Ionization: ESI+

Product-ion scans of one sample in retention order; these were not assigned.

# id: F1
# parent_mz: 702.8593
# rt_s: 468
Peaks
198.9574 : 0.15
200.9571 : 0.09
218.9221 : 0.09
225.0468 : 0.09
225.0508 : 0.12
226.9515 : 1.00
226.9755 : 0.09
244.9241 : 0.08
270.9719 : 0.09
284.9581 : 0.16
295.9357 : 0.08
362.9228 : 0.16
362.9413 : 0.13
430.9186 : 0.39
444.9805 : 0.09
457.0367 : 0.08
498.9388 : 0.10
567.8920 : 0.09

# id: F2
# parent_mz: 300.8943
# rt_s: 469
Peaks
195.1810 : 0.14
209.1127 : 0.13
212.9420 : 0.14
220.2025 : 0.14
224.8036 : 0.12
232.9133 : 0.13
234.9502 : 0.15
238.0766 : 0.13
245.1167 : 1.00
245.1650 : 0.17
253.1434 : 0.15
253.1824 : 0.16
261.0270 : 0.18
281.1466 : 0.17
284.2636 : 0.12
284.3353 : 0.20
285.1857 : 0.20
287.2109 : 0.16

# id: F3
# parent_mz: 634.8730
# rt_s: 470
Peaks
200.9555 : 0.12
225.0559 : 0.20
226.9499 : 1.00
226.9660 : 0.31
234.9302 : 0.07
242.9211 : 0.11
262.9236 : 0.07
278.8962 : 0.09
362.9260 : 0.45
385.1809 : 0.08
430.8539 : 0.11
430.9147 : 0.33
430.9781 : 0.09
452.8541 : 0.08
498.8434 : 0.10
502.8080 : 0.09
564.9963 : 0.14
569.3806 : 0.10

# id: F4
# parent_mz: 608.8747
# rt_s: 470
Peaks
198.9553 : 0.08
200.9373 : 0.13
200.9504 : 0.24
225.0503 : 0.14
226.9377 : 0.14
226.9520 : 1.00
246.9457 : 0.13
309.2903 : 0.12
334.9381 : 0.09
336.9268 : 0.56
362.9263 : 0.16
404.9201 : 0.30
404.9698 : 0.10
472.8864 : 0.24
472.9017 : 0.23
487.9814 : 0.09
532.9106 : 0.10
543.1049 : 0.10

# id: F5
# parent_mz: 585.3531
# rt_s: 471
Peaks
198.9573 : 0.26
225.0492 : 0.15
226.9514 : 1.00
237.0805 : 0.13
242.9189 : 0.17
246.9454 : 0.16
274.9364 : 0.17
294.9355 : 0.25
301.2074 : 0.17
311.9347 : 0.19
323.8993 : 0.18
371.2267 : 0.40
378.8983 : 0.21
380.9426 : 0.19
443.0117 : 0.16
471.0053 : 0.19
551.5022 : 0.15
585.3602 : 0.28

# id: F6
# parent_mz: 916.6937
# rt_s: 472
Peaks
226.9509 : 1.00
226.9725 : 0.12
226.9958 : 0.10
226.9992 : 0.08
242.9225 : 0.11
242.9305 : 0.12
243.9407 : 0.09
256.9670 : 0.08
288.9207 : 0.12
309.2827 : 0.07
317.2104 : 0.09
362.9266 : 0.09
362.9463 : 0.11
498.9266 : 0.11
615.4996 : 0.09
635.4696 : 0.23
636.4680 : 0.08
916.7029 : 0.74

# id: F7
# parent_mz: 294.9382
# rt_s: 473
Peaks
202.0455 : 0.17
202.0759 : 0.20
204.0720 : 0.19
210.8674 : 0.16
218.8670 : 0.23
219.1044 : 0.18
225.0542 : 0.41
225.9158 : 0.17
226.0585 : 0.16
226.9510 : 1.00
226.9780 : 0.44
229.1972 : 0.15
240.9052 : 0.18
252.9316 : 0.19
253.2652 : 0.16
254.0259 : 0.15
257.8844 : 0.31
268.2260 : 0.21

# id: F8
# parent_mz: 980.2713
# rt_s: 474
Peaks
198.9600 : 0.15
221.0852 : 0.21
225.0405 : 0.28
226.9504 : 1.00
239.0952 : 0.47
242.9272 : 0.17
284.9545 : 0.22
295.1103 : 0.15
299.0599 : 0.63
299.0878 : 0.16
300.0675 : 0.22
355.0688 : 0.46
355.0748 : 0.43
359.0285 : 0.42
415.0373 : 0.18
429.0883 : 0.35
980.2660 : 0.30
980.2734 : 0.35

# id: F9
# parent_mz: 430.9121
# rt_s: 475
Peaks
225.0486 : 0.05
226.9504 : 1.00
226.9704 : 0.14
226.9806 : 0.12
293.0411 : 0.04
316.8747 : 0.06

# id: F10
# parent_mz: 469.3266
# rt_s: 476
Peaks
200.9541 : 0.14
216.9204 : 0.20
220.9354 : 0.24
226.9536 : 0.56
239.1407 : 0.14
245.1180 : 0.65
258.2446 : 0.12
266.9739 : 0.12
283.1686 : 0.36
283.1847 : 0.21
284.1681 : 0.18
288.9192 : 0.19
332.9011 : 0.13
337.9419 : 0.13
338.8536 : 0.13
371.2245 : 0.22
401.2299 : 0.13
469.3319 : 1.00

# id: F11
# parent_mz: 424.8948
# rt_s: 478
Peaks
201.0870 : 0.06
203.0680 : 0.13
211.2099 : 0.06
218.9200 : 0.08
220.9359 : 0.45
225.0538 : 0.12
226.9526 : 0.16
239.1505 : 0.14
240.1559 : 0.07
245.1183 : 1.00
245.1460 : 0.16
245.1674 : 0.06
246.1216 : 0.24
263.1248 : 0.07
288.9203 : 0.59
289.9271 : 0.08
357.1733 : 0.06
397.9905 : 0.06

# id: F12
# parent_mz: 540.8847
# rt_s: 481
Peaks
200.9525 : 0.71
218.9210 : 0.17
225.0524 : 0.15
226.9513 : 1.00
226.9572 : 0.73
268.9359 : 0.16
268.9408 : 0.23
270.9902 : 0.30
272.9603 : 0.17
304.9012 : 0.15
327.2032 : 0.41
336.8645 : 0.14
336.9204 : 0.71
336.9322 : 0.83
379.0187 : 0.15
404.9204 : 0.39
441.9209 : 0.14
498.8900 : 0.13

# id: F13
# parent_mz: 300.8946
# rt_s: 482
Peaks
195.9988 : 0.15
207.1164 : 0.12
208.1178 : 0.12
220.9824 : 0.17
232.9109 : 0.13
235.0605 : 0.12
237.2789 : 0.16
245.1199 : 1.00
250.9198 : 0.12
254.8952 : 0.11
255.1030 : 0.09
263.9013 : 0.12
280.8208 : 0.08
282.2489 : 0.14
283.1832 : 0.12
283.2682 : 0.13
284.1784 : 0.16
299.1840 : 0.19

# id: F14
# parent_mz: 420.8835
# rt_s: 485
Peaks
198.9567 : 0.49
200.9573 : 0.41
202.9364 : 0.21
209.0352 : 0.22
216.9209 : 0.91
220.9357 : 0.41
221.9415 : 0.23
226.9516 : 1.00
232.9099 : 0.34
239.1470 : 0.40
259.9128 : 0.24
274.9581 : 0.29
304.9547 : 0.31
321.0651 : 0.27
340.9710 : 0.23
344.0534 : 0.23
366.9561 : 0.23
380.8858 : 0.22

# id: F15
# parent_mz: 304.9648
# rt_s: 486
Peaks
206.9710 : 0.13
208.8936 : 0.08
210.1833 : 0.10
211.0297 : 0.07
229.8582 : 0.12
235.0582 : 0.13
238.1853 : 0.08
238.9868 : 0.09
240.2451 : 0.09
242.0780 : 0.10
245.1165 : 1.00
247.1368 : 0.14
265.0490 : 0.07
267.1115 : 0.07
278.9512 : 0.09
286.9593 : 0.09
289.1833 : 0.12
303.2115 : 0.07

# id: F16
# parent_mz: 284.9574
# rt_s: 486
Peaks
202.9691 : 0.53
212.9478 : 0.71
213.0604 : 0.53
215.1054 : 0.55
216.9264 : 0.94
223.1060 : 0.57
225.0479 : 0.84
226.1782 : 0.65
226.9524 : 0.73
227.0308 : 0.65
227.1323 : 0.63
237.1823 : 0.59
241.9589 : 0.57
245.1171 : 0.55
250.9343 : 0.59
251.1914 : 0.61
253.0947 : 0.55
283.2065 : 1.00

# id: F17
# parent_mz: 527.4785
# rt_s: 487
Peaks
198.9569 : 0.33
226.9509 : 1.00
255.9056 : 0.17
256.9639 : 0.53
265.0465 : 0.15
327.0735 : 0.16
327.2026 : 0.52
327.2178 : 0.28
328.2051 : 0.19
334.9321 : 0.33
361.0312 : 0.23
364.9466 : 0.15
366.9850 : 0.15
395.0098 : 0.15
449.7975 : 0.19
469.3240 : 0.18
510.3955 : 0.16
527.4859 : 0.94

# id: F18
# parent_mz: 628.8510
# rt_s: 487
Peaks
198.9608 : 0.16
220.9351 : 0.31
225.0528 : 0.14
226.9494 : 1.00
226.9697 : 0.12
232.9091 : 0.16
288.9232 : 0.61
289.9544 : 0.12
327.0034 : 0.11
356.9073 : 0.15
356.9282 : 0.16
381.9394 : 0.10
424.8929 : 0.47
492.8863 : 0.13
493.1465 : 0.16
506.8615 : 0.23
556.9659 : 0.13
569.3868 : 0.22

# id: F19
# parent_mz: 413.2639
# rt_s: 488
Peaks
210.9808 : 0.42
226.9493 : 0.37
232.1569 : 0.24
250.9683 : 0.24
270.9632 : 0.24
275.8814 : 0.27
280.9978 : 0.24
285.1470 : 0.51
298.9695 : 0.24
299.9417 : 0.24
301.0828 : 0.24
331.9230 : 0.28
341.1463 : 0.24
343.1964 : 0.27
346.8873 : 0.29
371.1644 : 0.24
395.3609 : 0.34
413.2676 : 1.00

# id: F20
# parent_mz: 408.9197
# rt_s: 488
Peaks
195.1229 : 1.00
196.1251 : 0.19
200.9525 : 0.10
201.0501 : 0.11
203.0664 : 0.12
226.9702 : 0.19
234.1976 : 0.14
250.1828 : 0.20
272.9412 : 0.52
279.1174 : 0.11
311.0369 : 0.11
320.9198 : 0.12
338.1981 : 0.11
340.1565 : 0.13
346.8617 : 0.11
348.2783 : 0.15
404.9889 : 0.11
407.2934 : 0.12

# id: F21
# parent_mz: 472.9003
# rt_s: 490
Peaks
198.9567 : 0.16
200.9519 : 1.00
220.9300 : 0.09
225.0497 : 0.10
226.9493 : 0.53
226.9688 : 0.14
254.8931 : 0.11
266.8864 : 0.09
268.9572 : 0.13
271.9620 : 0.09
285.1806 : 0.09
288.9309 : 0.12
291.7542 : 0.10
304.2707 : 0.10
335.0748 : 0.09
336.9202 : 0.16
361.0396 : 0.11
404.9151 : 0.15

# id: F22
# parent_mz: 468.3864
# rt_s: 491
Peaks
200.9471 : 0.19
217.9323 : 0.15
223.1335 : 0.16
226.9494 : 0.49
245.1167 : 0.92
248.1992 : 0.16
253.2677 : 0.15
262.9206 : 0.75
283.1764 : 1.00
288.9291 : 0.27
294.9258 : 0.34
298.9669 : 0.17
330.9109 : 0.27
352.8488 : 0.15
355.9156 : 0.15
387.9874 : 0.16
399.8911 : 0.16
399.9944 : 0.24

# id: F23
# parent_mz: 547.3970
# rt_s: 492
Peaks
220.9349 : 0.06
225.0549 : 0.06
226.9520 : 0.46
256.9610 : 0.06
272.9611 : 0.09
276.9046 : 0.05
305.1415 : 1.00
305.1980 : 0.08
305.8088 : 0.06
306.1371 : 0.29
306.1549 : 0.05
323.1682 : 0.06
337.1698 : 0.06
367.1321 : 0.06
471.7976 : 0.09
479.2368 : 0.06
489.7867 : 0.06
522.0562 : 0.09

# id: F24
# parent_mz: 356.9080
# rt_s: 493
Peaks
208.9733 : 0.12
214.9550 : 0.11
218.9980 : 0.12
220.9354 : 1.00
220.9410 : 0.98
222.9734 : 0.15
238.0790 : 0.12
251.8469 : 0.15
255.0052 : 0.13
261.9652 : 0.12
288.9179 : 0.47
288.9413 : 0.11
299.1674 : 0.22
303.3102 : 0.12
314.0653 : 0.22
338.3219 : 0.27
338.3381 : 0.38
340.2817 : 0.16

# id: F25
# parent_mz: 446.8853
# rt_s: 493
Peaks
204.0042 : 0.24
225.0514 : 0.40
225.1802 : 0.27
226.9501 : 0.66
241.0145 : 0.24
242.9259 : 1.00
248.0979 : 0.23
276.9070 : 0.26
282.8664 : 0.25
306.9629 : 0.25
318.9944 : 0.35
320.9699 : 0.39
322.9083 : 0.27
326.9132 : 0.27
328.8468 : 0.23
330.9767 : 0.23
366.9298 : 0.24
429.1779 : 0.29

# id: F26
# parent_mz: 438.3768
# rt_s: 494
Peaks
198.9804 : 0.10
224.0949 : 0.11
226.9471 : 0.16
232.9082 : 0.31
239.1486 : 1.00
240.1557 : 0.11
270.9519 : 0.18
278.2562 : 0.09
289.0948 : 0.09
300.8892 : 0.23
301.2111 : 0.16
304.8973 : 0.19
304.9292 : 0.12
306.1481 : 0.09
323.1119 : 0.09
324.8340 : 0.12
328.9509 : 0.13
387.9906 : 0.13

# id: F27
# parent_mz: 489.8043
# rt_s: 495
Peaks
198.9585 : 0.23
216.9243 : 0.30
218.9285 : 0.20
225.0486 : 0.20
226.9597 : 0.34
260.9157 : 0.12
260.9305 : 0.14
269.1109 : 0.18
283.9758 : 0.19
288.9214 : 1.00
304.9466 : 0.13
352.9006 : 0.25
352.9683 : 0.15
355.0058 : 0.25
356.9062 : 0.14
424.0040 : 0.22
441.0548 : 0.17
453.8010 : 0.15

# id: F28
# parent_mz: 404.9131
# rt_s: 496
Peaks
196.1017 : 0.13
200.9510 : 1.00
225.0547 : 0.30
226.9524 : 0.23
232.9179 : 0.15
246.9780 : 0.18
266.0468 : 0.15
267.9378 : 0.20
268.9210 : 0.15
278.1082 : 0.16
278.9052 : 0.16
284.9398 : 0.26
296.9824 : 0.17
306.8932 : 0.15
307.9595 : 0.25
327.2138 : 0.18
338.9197 : 0.20
339.0375 : 0.33

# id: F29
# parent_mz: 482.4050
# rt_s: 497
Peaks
210.1922 : 0.07
213.0023 : 0.07
220.9545 : 0.07
226.9507 : 0.53
278.8992 : 0.12
278.9680 : 0.07
283.1768 : 1.00
284.1747 : 0.11
284.9816 : 0.07
288.9216 : 0.13
304.9600 : 0.07
334.9166 : 0.10
346.8702 : 0.09
346.8843 : 0.14
415.2906 : 0.08
422.8271 : 0.07
467.3558 : 0.07
480.2435 : 0.08

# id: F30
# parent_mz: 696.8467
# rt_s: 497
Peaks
198.9542 : 0.15
218.9176 : 0.17
220.9367 : 0.20
226.9523 : 1.00
228.9564 : 0.13
242.9265 : 0.22
243.9495 : 0.12
246.9454 : 0.12
309.2833 : 0.11
354.9155 : 0.14
361.0238 : 0.20
362.9279 : 0.17
398.8438 : 0.12
424.8939 : 0.20
444.9864 : 0.14
516.8607 : 0.14
583.9062 : 0.14
642.8336 : 0.14
